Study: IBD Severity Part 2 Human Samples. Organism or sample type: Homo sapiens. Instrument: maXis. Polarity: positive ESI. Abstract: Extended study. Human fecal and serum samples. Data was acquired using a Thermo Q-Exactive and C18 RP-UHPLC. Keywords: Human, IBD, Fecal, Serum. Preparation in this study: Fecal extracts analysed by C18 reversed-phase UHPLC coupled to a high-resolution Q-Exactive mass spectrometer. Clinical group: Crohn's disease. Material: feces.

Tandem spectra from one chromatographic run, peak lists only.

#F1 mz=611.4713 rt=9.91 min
# m/z|I(rel)
167.1116|48
209.1172|50
261.2246|50
279.1565|53
285.0154|71
309.1703|56
318.2178|49
337.1656|78
351.1519|57
469.3156|100
593.4442|62
609.3449|64
609.4543|166
611.4666|1000

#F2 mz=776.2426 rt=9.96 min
# m/z|I(rel)
223.0650|249
281.0514|132
285.0128|87
297.0830|75
298.0849|90
299.0601|366
300.0616|91
341.0177|142
355.0712|1000
356.0714|271
357.0675|113
359.0306|139
360.0309|65
371.0994|426
372.1013|120
373.1026|60
429.0887|124
430.0938|120
431.0780|59
445.1150|157
611.4625|70
772.6833|57

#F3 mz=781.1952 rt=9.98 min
# m/z|I(rel)
149.0433|30
223.0652|94
224.0634|32
281.0535|28
285.0073|52
299.0626|75
300.0634|32
301.0600|42
355.0719|196
356.0715|131
357.0699|147
359.0294|32
360.0310|45
361.0239|53
371.1021|54
372.1007|82
373.1003|78
374.0969|27
429.0883|36
430.0923|37
431.0869|34
781.1870|1000

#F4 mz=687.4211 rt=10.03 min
# m/z|I(rel)
137.0587|60
253.8865|50
385.1775|59
414.3060|55
685.4345|395
687.4155|1000

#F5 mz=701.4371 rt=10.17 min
# m/z|I(rel)
73.0659|55
190.9004|65
198.8745|54
223.0703|75
234.9267|61
253.1058|113
355.0718|69
359.0277|54
429.0839|62
698.4560|62
699.5045|91
701.4308|1000

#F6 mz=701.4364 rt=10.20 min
# m/z|I(rel)
164.9212|58
285.0200|70
355.0707|129
359.0292|74
491.3845|44
699.5065|81
699.5881|49
701.4323|1000

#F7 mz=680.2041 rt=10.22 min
# m/z|I(rel)
142.9393|920
164.9215|63
264.8496|133
278.0217|43
284.8195|56
315.1833|43
369.3425|45
435.2794|89
511.2823|98
659.4941|44
677.5082|1000
678.5079|344

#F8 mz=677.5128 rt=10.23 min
# m/z|I(rel)
80.9470|23
115.9632|23
117.9616|19
128.0312|29
142.9390|455
144.9348|33
164.9217|23
262.8510|23
264.8465|86
265.8474|21
338.3394|78
369.3574|19
417.2750|19
435.2854|129
436.2898|41
544.4857|21
572.4761|22
590.4747|133
591.4743|26
659.5157|35
661.4491|20
677.5111|1000

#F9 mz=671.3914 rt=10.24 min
# m/z|I(rel)
142.9395|200
162.9065|41
237.1107|50
338.3473|82
414.3011|64
671.3837|1000

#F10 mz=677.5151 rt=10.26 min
# m/z|I(rel)
97.0657|20
128.0329|28
142.9399|225
164.9202|13
264.8425|26
338.3421|29
339.3489|17
369.3561|21
435.2826|72
436.2870|24
437.1703|14
511.2918|25
512.2874|14
549.2996|14
572.4615|15
590.4755|84
591.4777|29
615.5088|17
616.4992|15
659.4951|20
660.4948|19
677.5093|1000

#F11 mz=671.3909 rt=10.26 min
# m/z|I(rel)
123.0425|102
137.0579|85
142.9402|137
164.9228|151
251.2362|69
264.8440|76
269.2767|54
297.1952|63
309.2597|118
323.1437|76
338.3422|114
375.3449|65
415.3161|54
506.0179|61
635.4612|55
669.3404|87
669.4275|54
671.3857|1000

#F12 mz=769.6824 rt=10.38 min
# m/z|I(rel)
178.9999|159
179.0730|48
180.0007|111
195.0049|64
197.0115|115
198.9908|53
210.9915|77
214.9917|61
223.0927|42
229.0035|67
267.0932|43
281.1036|104
283.0877|91
435.2737|71
436.2679|47
517.3918|45
769.6723|1000

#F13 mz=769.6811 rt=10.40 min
# m/z|I(rel)
117.0900|58
179.0033|154
195.0037|64
197.0125|62
198.0159|64
198.9919|52
213.0127|64
229.0032|83
247.0050|50
267.0889|111
281.1051|82
297.1090|50
435.2741|79
436.2882|50
449.2915|115
519.2744|49
637.1560|46
713.5684|53
730.5936|101
769.6750|1000

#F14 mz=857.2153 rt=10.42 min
# m/z|I(rel)
224.0685|49
299.0643|51
300.0667|57
301.0639|52
355.0725|188
356.0718|122
357.0661|220
358.0663|103
359.0269|66
359.0714|79
360.0345|55
361.0282|40
371.1009|104
372.1025|147
373.1017|193
374.0905|83
375.1012|57
429.0874|62
431.0875|101
432.0911|81
855.2061|1000
857.2063|632

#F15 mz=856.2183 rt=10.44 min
# m/z|I(rel)
223.0656|256
225.0634|122
297.0890|101
299.0649|204
300.0660|115
301.0594|209
355.0723|552
356.0708|639
357.0702|704
358.0677|265
359.0345|109
360.0284|130
361.0237|131
371.0996|363
372.0984|302
373.1009|339
429.0937|121
430.0908|132
431.0853|261
432.0859|144
447.1163|342
856.2059|1000

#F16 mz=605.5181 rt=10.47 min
# m/z|I(rel)
123.0416|63
132.9114|54
195.1014|75
229.0993|90
245.2320|89
267.1186|53
321.2401|219
323.2569|297
351.1882|58
602.5471|53
603.2755|72
603.4037|78
603.4360|129
603.5040|241
605.5114|1000

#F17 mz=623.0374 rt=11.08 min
# m/z|I(rel)
125.9909|98
142.9382|82
156.9880|59
179.0676|57
251.0939|65
268.9910|63
290.0020|65
331.9503|60
393.9718|151
395.9709|87
411.9793|71
415.9767|95
455.9919|76
475.9977|108
477.9929|209
540.0071|831
541.0085|162
558.0164|229
619.4682|87
620.4744|65
621.4315|55
623.0311|1000

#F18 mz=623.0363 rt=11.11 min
# m/z|I(rel)
123.0422|155
142.9357|82
179.1056|73
223.0996|88
269.9359|147
274.9333|175
309.9494|79
331.9480|216
352.9370|76
393.9689|127
413.9757|172
415.9684|100
455.9867|147
457.9795|85
475.9952|89
477.9906|346
540.0046|970
541.0040|107
542.0063|70
558.0134|381
559.0217|89
623.0325|1000

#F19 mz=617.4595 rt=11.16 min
# m/z|I(rel)
193.0246|153
267.7694|144
336.8141|139
393.9691|188
403.0371|151
413.9763|151
455.9866|153
476.0086|132
477.9948|169
540.0049|621
558.0219|132
614.5703|280
615.5754|160
617.4530|1000

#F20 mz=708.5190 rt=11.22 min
# m/z|I(rel)
226.9519|112
341.1924|45
358.0655|57
495.2687|279
496.2716|75
551.3285|700
551.4705|52
552.3386|151
553.3436|107
607.3923|1000
608.3969|339
609.3958|80
663.4557|604
664.4579|328
665.4600|112
705.3673|47
705.4781|85
705.5251|47
708.5124|55

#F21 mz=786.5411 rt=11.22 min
# m/z|I(rel)
122.0968|203
123.1030|47
124.0874|1000
125.0909|67
216.9198|40
253.1358|30
295.1533|32
495.2681|100
496.2668|52
548.8425|30
551.3261|195
552.3334|61
607.3902|265
608.3966|136
609.3958|37
663.4547|327
664.4580|146
665.4634|65
784.2149|40

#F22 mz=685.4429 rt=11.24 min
# m/z|I(rel)
685.4360|1000

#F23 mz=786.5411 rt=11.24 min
# m/z|I(rel)
122.0967|324
124.0871|1000
125.0894|61
495.2662|109
551.3307|209
552.3273|64
607.3896|440
608.3961|169
663.4549|439
664.4564|209
665.4579|36

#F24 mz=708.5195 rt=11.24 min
# m/z|I(rel)
439.2047|84
495.2657|501
496.2717|227
497.2762|37
551.3303|938
552.3335|309
553.3368|84
607.3228|34
607.3926|1000
608.3950|464
609.3998|73
663.4520|768
664.4576|371
665.4641|91

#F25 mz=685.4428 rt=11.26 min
# m/z|I(rel)
685.4362|1000

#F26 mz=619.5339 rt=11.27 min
# m/z|I(rel)
90.9768|242
148.9833|92
226.9564|100
231.0627|84
321.2408|215
323.2561|499
331.9522|172
333.1671|81
339.1503|74
393.9735|129
413.9792|147
415.9599|158
455.9873|91
457.9814|83
475.9875|90
477.9965|344
540.0049|804
558.0179|359
616.5833|119
617.4600|206
617.5070|168
619.5253|1000

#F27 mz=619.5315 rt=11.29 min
# m/z|I(rel)
290.9348|111
323.2560|303
331.9531|98
333.9517|101
353.9567|94
393.9771|198
415.9876|139
455.9872|130
475.9953|195
477.9846|307
540.0067|869
541.0041|186
558.0190|341
617.3997|94
617.4622|374
617.5508|84
619.5276|1000

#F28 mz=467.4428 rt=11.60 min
# m/z|I(rel)
90.9779|1000
179.0767|500
181.0790|655
223.0917|483
235.1300|729
251.1282|492
295.1469|475
337.1776|500
420.2096|500
465.2327|557

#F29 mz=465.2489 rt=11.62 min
# m/z|I(rel)
90.9759|830
124.0532|289
158.9648|1000
193.0852|346
226.9513|284
235.1369|360
236.1257|384
237.1125|569
251.1275|303
260.1135|327
403.2071|318
463.2281|431

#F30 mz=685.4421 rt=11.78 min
# m/z|I(rel)
64.9791|29
163.0712|28
209.0767|34
226.9481|81
292.9758|29
341.0173|31
367.2223|30
682.4886|27
683.6182|32
685.4361|1000

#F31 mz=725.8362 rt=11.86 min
# m/z|I(rel)
175.0366|61
216.9234|53
226.9496|69
247.1671|54
273.1027|50
420.8949|88
453.2124|73
640.3076|52
663.4498|50
664.4670|60
685.4356|1000
686.4436|500
687.4462|109
723.3371|60
723.5586|61

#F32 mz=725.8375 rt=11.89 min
# m/z|I(rel)
216.9256|73
596.2498|49
598.3406|50
685.4375|1000
685.5548|51
686.4437|367
687.4442|73
723.3857|65

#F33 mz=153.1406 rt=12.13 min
# m/z|I(rel)
79.0555|76
81.0578|78
96.0816|175
97.0759|85
98.0836|160
106.0132|49
109.0772|88
111.0908|171
112.0945|71
123.0913|64
125.1076|124
126.1104|89
137.1103|95
153.1401|1000

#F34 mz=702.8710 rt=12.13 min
# m/z|I(rel)
90.9772|55
158.9643|153
226.9521|1000
227.9549|40
294.9389|59
362.9272|207
430.9126|99

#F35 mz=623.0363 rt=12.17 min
# m/z|I(rel)
168.0019|35
280.8961|57
289.9420|38
331.9565|56
352.9559|35
393.9741|66
395.9706|37
413.9827|50
415.9726|96
455.9877|130
457.9791|41
475.9925|141
477.9881|253
478.9870|42
540.0065|756
541.0109|52
558.0148|215
623.0322|1000
